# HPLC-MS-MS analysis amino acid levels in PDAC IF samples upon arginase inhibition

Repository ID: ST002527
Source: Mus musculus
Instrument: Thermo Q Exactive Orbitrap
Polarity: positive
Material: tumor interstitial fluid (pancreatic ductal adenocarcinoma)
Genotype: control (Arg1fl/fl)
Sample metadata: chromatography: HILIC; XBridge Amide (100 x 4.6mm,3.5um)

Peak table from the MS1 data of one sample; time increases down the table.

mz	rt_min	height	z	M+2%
343.1829	7.81	1.3e5	-	-
154.1336	7.81	1.1e5	-	-
62.0602	7.81	9.9e4	-	-
152.0704	7.81	9.8e4	-	-
204.1475	7.81	7.1e4	-	-
96.9276	7.81	5.8e4	-	-
245.0422	7.81	5.3e4	-	-
152.1068	7.81	4.6e4	-	-
245.1145	7.81	3.6e4	-	-
205.9611	7.83	5.8e5	-	-
174.0135	7.83	5.6e5	-	-
269.0441	7.83	2.8e5	-	-
167.0314	7.83	2.6e5	-	-
341.0115	7.83	1.3e5	-	-
188.1280	7.83	1.2e5	-	-
303.0555	7.83	1.2e5	-	-
356.9854	7.83	1.1e5	-	-
319.0293	7.83	1.1e5	-	-
211.0687	7.83	7.5e4	-	-
302.0901	7.83	7.3e4	-	-
288.0382	7.83	7.3e4	-	-
191.9853	7.83	6.3e4	-	-
384.0923	7.83	5.3e4	-	-
205.1203	7.85	4.8e5	-	-
407.2380	7.85	4.2e5	-	-
183.0051	7.85	3.6e5	-	-
85.0276	7.85	2.7e5	-	-
189.0866	7.85	2.5e5	-	-
324.0813	7.85	1.9e5	-	-
222.1829	7.85	1.8e5	-	-
158.0121	7.85	1.8e5	-	-
308.1074	7.85	1.7e5	-	-
118.0506	7.85	1.3e5	-	-
268.0197	7.85	1.3e5	-	-
411.1167	7.85	1.3e5	-	-
215.0396	7.85	1.2e5	-	-
207.9594	7.85	1.1e5	-	-
183.0242	7.85	9.1e4	-	-
325.0371	7.85	8.8e4	-	-
329.0646	7.85	7.2e4	-	-
145.0491	7.85	6.8e4	-	-
74.0963	7.87	3.7e5	-	-
252.0457	7.87	2.8e5	-	-
236.0716	7.87	2.4e5	-	-
119.0488	7.87	1.2e5	-	-
191.1106	7.87	7.4e4	-	-
91.0582	7.87	5.1e4	-	-
130.0672	7.90	5.5e5	-	-
162.0498	7.90	4.7e5	-	-
178.0237	7.90	4.5e5	-	-
123.0440	7.90	3.0e5	-	-
207.2060	7.90	2.8e5	-	-
127.0758	7.90	2.6e5	-	-
168.0639	7.90	2.3e5	-	-
184.0377	7.90	2.3e5	-	-
193.9978	7.90	2.0e5	-	-
203.9315	7.90	1.2e5	-	-
204.0911	7.90	1.2e5	-	-
74.0235	7.90	8.1e4	-	-
294.9999	7.92	2.0e5	-	-
310.9737	7.92	2.0e5	-	-
194.1123	7.92	2.0e5	-	-
435.9883	7.92	1.7e5	-	-
144.0960	7.92	1.5e5	-	-
147.0439	7.92	1.3e5	-	-
176.0105	7.92	1.2e5	-	-
173.0813	7.92	1.1e5	-	-
160.0365	7.92	7.8e4	-	-
172.1524	7.92	6.8e4	-	-
147.1172	7.92	6.1e4	-	-
307.0953	7.95	4.2e5	-	-
332.2204	7.95	1.3e5	-	-
196.1079	7.95	9.0e4	-	-
76.0878	7.95	8.6e4	-	-
159.1126	7.97	7.8e5	-	-
246.0215	7.97	7.5e5	-	-
189.0300	7.97	4.0e5	-	-
141.0655	7.97	3.1e5	-	-
198.0870	7.97	2.2e5	-	-
165.1263	7.97	1.2e5	-	-
306.0479	7.97	1.1e5	-	-
230.1575	7.97	6.1e4	-	-
493.1294	8.00	7.6e5	-	-
126.0369	8.00	6.7e5	-	-
330.0093	8.00	5.6e5	-	-
148.1136	8.00	3.4e5	-	-
126.0701	8.00	3.0e5	-	-
140.1077	8.00	1.3e5	-	-
144.0478	8.00	1.3e5	-	-
200.9963	8.00	1.2e5	-	-
287.0479	8.00	1.2e5	-	-
169.0523	8.00	9.7e4	-	-
84.0444	8.00	6.5e4	-	-
273.0179	8.02	6.8e5	-	-
168.0435	8.02	3.1e5	-	-
204.9949	8.02	2.1e5	-	-
265.0161	8.02	2.0e5	-	-
252.0340	8.02	1.9e5	-	-
288.9918	8.02	1.7e5	-	-
295.1281	8.02	1.6e5	-	-
119.0159	8.02	1.2e5	-	-
368.1146	8.02	1.2e5	-	-
288.9829	8.02	1.1e5	-	-
495.1247	8.02	9.3e4	-	-
149.0033	8.02	9.2e4	-	-
88.1120	8.02	5.5e4	-	-
270.0097	8.04	4.4e5	-	-
395.0233	8.04	3.8e5	-	-
126.6835	8.04	2.9e5	-	-
125.3650	8.04	2.9e5	-	-
80.9634	8.04	2.5e5	-	-
332.5163	8.04	2.3e5	-	-
133.0607	8.04	2.1e5	-	-
185.0586	8.04	1.8e5	-	-
136.0422	8.04	1.7e5	-	-
64.9688	8.04	1.2e5	-	-
271.0073	8.04	1.1e5	-	-
396.0213	8.04	7.9e4	-	-
62.7580	8.04	7.0e4	-	-
261.1440	8.07	6.0e5	1	-
104.0942	8.07	4.9e5	-	-
144.0452	8.07	2.1e5	-	-
264.1332	8.07	1.4e5	-	-
186.0542	8.07	1.2e5	-	-
447.3458	8.07	1.2e5	-	-
104.1299	8.07	8.5e4	-	-
104.0831	8.07	7.4e4	-	-
104.0875	8.07	7.2e4	-	-
126.0051	8.09	7.7e5	-	-
126.0402	8.09	3.9e5	-	-
104.6038	8.09	1.5e5	-	-
184.0749	8.09	1.2e5	-	-
257.1164	8.09	1.1e5	-	-
106.1134	8.11	2.7e5	-	-
497.1269	8.11	2.6e5	-	-
116.0798	8.11	2.0e5	-	-
103.6134	8.11	1.8e5	-	-
116.6551	8.11	1.3e5	-	-
366.0984	8.11	1.1e5	-	-
255.1005	8.11	7.8e4	-	-
106.1070	8.11	6.2e4	-	-
157.0969	8.14	3.4e5	-	-
207.2063	8.14	2.0e5	-	-
394.0938	8.14	1.4e5	-	-
60.0806	8.14	1.1e5	-	-
274.0591	8.14	1.0e5	-	-
74.0721	8.14	9.9e4	-	-
146.9800	8.14	9.5e4	-	-
246.0952	8.14	5.9e4	-	-
124.0886	8.16	4.4e5	-	-
176.0081	8.16	3.9e5	-	-
245.1799	8.16	2.9e5	-	-
160.0342	8.16	2.5e5	-	-
269.0392	8.16	2.1e5	-	-
388.0807	8.16	2.1e5	-	-
255.0649	8.16	1.9e5	-	-
163.1105	8.16	1.5e5	-	-
362.1201	8.16	1.2e5	-	-
404.0553	8.16	1.1e5	-	-
231.1337	8.16	1.0e5	-	-
372.0714	8.16	1.0e5	-	-
204.1339	8.16	9.5e4	-	-
419.3144	8.16	9.1e4	-	-
104.1116	8.19	7.3e5	-	-
104.1182	8.19	5.5e5	-	-
121.0872	8.19	5.5e5	-	-
106.1110	8.19	5.2e5	-	-
104.1140	8.19	3.5e5	-	-
285.0127	8.19	1.9e5	-	-
214.0383	8.19	1.6e5	-	-
182.0219	8.19	1.3e5	-	-
104.6044	8.19	1.1e5	-	-
261.0787	8.19	9.2e4	-	-
191.9819	8.19	8.5e4	-	-
120.0687	8.19	7.0e4	-	-
281.0537	8.19	4.9e4	-	-
355.1096	8.21	5.3e5	-	-
104.0947	8.21	5.0e5	-	-
122.0892	8.21	4.7e5	-	-
377.0915	8.21	1.6e5	-	-
122.0766	8.21	1.4e5	-	-
122.0920	8.21	1.3e5	-	-
419.0640	8.21	9.4e4	-	-
259.0920	8.21	8.7e4	-	-
357.1056	8.21	6.4e4	-	-
260.0438	8.21	6.0e4	-	-
221.0420	8.21	5.4e4	-	-
332.0050	8.21	5.0e4	-	-
344.0315	8.21	4.9e4	-	-
104.1128	8.23	4.2e5	-	-
224.1252	8.23	1.5e5	-	-
206.0479	8.23	9.7e4	-	-
207.0985	8.23	7.0e4	-	-
393.0652	8.23	6.9e4	-	-
180.0685	8.23	6.0e4	-	-
334.0815	8.23	5.8e4	-	-
94.0649	8.23	5.0e4	-	-
205.0678	8.26	2.9e5	-	-
104.1155	8.28	1.6e5	-	-
262.0810	8.28	1.0e5	-	-
130.1589	8.28	5.7e4	-	-
246.1070	8.28	5.5e4	-	-
218.0332	8.28	5.1e4	-	-
153.0656	8.28	4.5e4	-	-
98.0965	8.28	3.8e4	-	-
415.0471	8.28	3.6e4	-	-
139.0865	8.28	2.9e4	-	-
186.1056	8.30	6.6e5	-	-
459.1833	8.30	3.0e5	1	-
127.0322	8.30	2.2e5	-	-
481.1651	8.30	2.0e5	-	-
141.0478	8.30	1.7e5	-	-
317.0553	8.30	1.7e5	-	-
231.0932	8.30	1.6e5	-	-
497.1391	8.30	1.4e5	-	-
288.1486	8.30	1.0e5	-	-
224.0616	8.30	8.9e4	-	-
127.0864	8.30	8.7e4	-	-
448.1047	8.30	6.8e4	-	-
163.1326	8.30	6.0e4	-	-
353.9873	8.30	5.6e4	-	-
87.0997	8.30	5.4e4	-	-
145.0995	8.30	4.5e4	-	-
263.0610	8.30	4.5e4	-	-
99.0553	8.30	4.1e4	-	-
227.1134	8.30	3.6e4	-	-
111.0555	8.30	2.9e4	-	-
189.1230	8.33	4.1e5	-	-
219.0262	8.33	3.7e5	-	-
104.1197	8.33	3.6e5	-	-
203.0522	8.33	3.5e5	-	-
198.0970	8.33	3.4e5	-	-
279.0382	8.33	2.9e5	-	-
263.0734	8.33	2.7e5	-	-
320.0645	8.33	1.3e5	-	-
293.0626	8.33	9.5e4	-	-
339.0589	8.33	9.2e4	-	-
196.0964	8.33	7.7e4	-	-
103.9951	8.33	7.0e4	-	-
104.1275	8.33	6.7e4	-	-
228.9732	8.33	6.6e4	-	-
290.0329	8.33	5.9e4	-	-
459.1000	8.33	5.4e4	-	-
210.1316	8.33	4.7e4	-	-
157.0607	8.33	4.2e4	-	-
407.0750	8.33	4.1e4	-	-
301.0289	8.33	4.0e4	-	-
66.0339	8.33	3.7e4	-	-
383.1152	8.33	3.5e4	-	-
175.0013	8.33	3.2e4	-	-
289.1435	8.35	4.1e5	-	-
279.0471	8.35	2.4e5	-	-
227.0790	8.35	2.2e5	-	-
211.1050	8.35	1.3e5	-	-
180.0900	8.35	8.9e4	-	-
252.1437	8.35	7.4e4	-	-
110.0600	8.35	6.7e4	-	-
143.1177	8.35	6.0e4	-	-
104.0900	8.35	6.0e4	-	-
277.0888	8.35	5.9e4	-	-
241.0081	8.35	5.5e4	-	-
245.1063	8.35	5.4e4	-	-
118.0816	8.35	4.4e4	-	-
165.0870	8.35	3.9e4	-	-
170.1172	8.35	2.7e4	-	-
104.1039	8.38	7.4e5	-	-
104.1438	8.38	1.6e5	-	-
176.1277	8.38	1.5e5	-	-
203.1388	8.38	1.1e5	-	-
103.6139	8.38	7.9e4	-	-
311.1233	8.38	5.9e4	-	-
288.0744	8.38	5.6e4	-	-
116.1068	8.38	5.2e4	-	-
122.0269	8.38	4.6e4	-	-
150.0768	8.38	3.6e4	-	-
147.1621	8.38	3.5e4	-	-
178.0403	8.38	3.2e4	-	-
282.1191	8.40	7.1e5	1	-
215.2227	8.40	6.0e5	-	-
160.0967	8.40	4.8e5	-	-
161.0918	8.40	2.8e5	-	-
180.0861	8.40	2.3e5	-	-
247.1285	8.40	2.0e5	-	-
143.0813	8.40	1.5e5	-	-
469.0956	8.40	1.2e5	-	-
320.0903	8.40	1.1e5	-	-
211.2729	8.40	8.6e4	-	-
227.1386	8.40	7.2e4	-	-
217.1179	8.40	7.1e4	-	-
89.1072	8.40	6.7e4	-	-
346.3306	8.40	6.5e4	-	-
375.0974	8.40	6.0e4	-	-
337.0431	8.40	5.6e4	-	-
453.1212	8.40	5.4e4	-	-
230.1859	8.40	4.9e4	-	-
145.0494	8.40	4.4e4	-	-
152.0703	8.40	3.8e4	-	-
151.0863	8.40	3.7e4	-	-
61.0479	8.40	3.4e4	-	-
146.0599	8.40	3.2e4	-	-
213.0631	8.42	6.9e5	-	-
129.1384	8.42	2.3e5	-	-
194.1173	8.42	2.1e5	-	-
60.0558	8.42	1.9e5	-	-
106.0861	8.42	1.5e5	-	-
215.1387	8.42	1.2e5	-	-
98.9189	8.42	1.2e5	-	-
267.1336	8.42	1.2e5	-	-
104.1360	8.42	1.0e5	-	-
174.0331	8.42	9.1e4	-	-
246.2057	8.42	8.0e4	-	-
141.1383	8.42	4.2e4	-	-
94.0649	8.42	3.9e4	-	-
134.0809	8.45	6.8e5	-	-
104.9921	8.45	6.7e5	-	-
96.9217	8.45	3.7e5	-	-
112.8955	8.45	3.1e5	-	-
120.1016	8.45	2.9e5	-	-
197.0893	8.45	2.7e5	-	-
332.0945	8.45	2.7e5	1	-
80.9478	8.45	2.7e5	-	-
348.0682	8.45	2.3e5	-	-
431.1398	8.45	2.2e5	-	-
222.0046	8.45	2.0e5	-	-
162.9971	8.45	1.8e5	-	-
292.1019	8.45	1.7e5	-	-
164.1277	8.45	1.5e5	-	-
274.0916	8.45	1.3e5	-	-
138.9380	8.45	1.1e5	-	-
114.8925	8.45	1.0e5	-	-
202.9691	8.45	9.8e4	-	-
233.0765	8.45	9.3e4	-	-
176.1389	8.45	9.0e4	-	-
204.2261	8.45	8.9e4	-	-
245.1856	8.45	8.7e4	-	-
150.9766	8.45	8.4e4	-	-
370.0498	8.45	8.2e4	-	-
219.1334	8.45	8.0e4	-	-
148.0426	8.45	7.3e4	-	-
135.0027	8.45	7.2e4	-	-
82.9447	8.45	6.4e4	-	-
270.9823	8.45	6.0e4	-	-
239.0336	8.45	5.5e4	-	-
354.0762	8.45	5.0e4	-	-
252.9717	8.45	4.7e4	-	-
282.0497	8.45	3.7e4	-	-
136.9400	8.47	6.7e5	-	-
120.9661	8.47	5.8e5	-	-
257.0029	8.47	5.1e5	-	-
162.0764	8.47	4.2e5	-	-
241.0292	8.47	3.4e5	-	-
178.9712	8.47	3.0e5	-	-
272.9768	8.47	2.6e5	-	-
194.9451	8.47	1.6e5	-	-
244.0940	8.47	1.6e5	-	-
78.9556	8.47	1.2e5	-	-
235.9927	8.47	1.0e5	-	-
94.9296	8.47	8.2e4	-	-
208.0624	8.47	7.4e4	-	-
290.1592	8.47	7.2e4	-	-
200.9532	8.47	6.5e4	-	-
139.0177	8.47	4.3e4	-	-
191.1388	8.49	2.3e5	-	-
163.0791	8.49	1.5e5	-	-
161.1541	8.49	1.4e5	-	-
114.0913	8.49	1.3e5	-	-
243.1830	8.49	1.3e5	-	-
218.9428	8.49	9.2e4	-	-
164.0916	8.49	8.9e4	-	-
153.9908	8.49	8.7e4	-	-
158.0811	8.49	7.4e4	-	-
162.1232	8.52	4.6e5	-	-
149.9926	8.52	4.6e5	-	-
118.1225	8.52	3.6e5	-	-
227.2226	8.52	2.4e5	-	-
90.0516	8.52	2.3e5	-	-
165.9660	8.52	1.8e5	-	-
92.0163	8.52	1.8e5	-	-
220.1651	8.52	1.4e5	-	-
228.1953	8.52	9.9e4	-	-
187.1071	8.52	9.7e4	-	-
103.0390	8.52	8.0e4	-	-
367.1490	8.54	5.6e5	1	-
192.0143	8.54	4.7e5	-	-
134.0185	8.54	3.4e5	-	-
102.0913	8.54	1.1e5	-	-
191.1246	8.54	1.1e5	-	-
90.0500	8.54	1.0e5	-	-
160.1335	8.54	1.0e5	-	-
106.0456	8.54	7.2e4	-	-
176.0408	8.57	2.9e5	-	-
230.0442	8.57	1.6e5	-	-
187.1258	8.57	1.2e5	-	-
271.0706	8.57	1.1e5	-	-
96.0442	8.57	9.2e4	-	-
216.2261	8.57	9.0e4	-	-
85.0278	8.57	5.0e4	-	-
285.1274	8.59	7.1e5	-	-
255.0644	8.59	4.0e5	-	-
162.0991	8.59	3.5e5	-	-
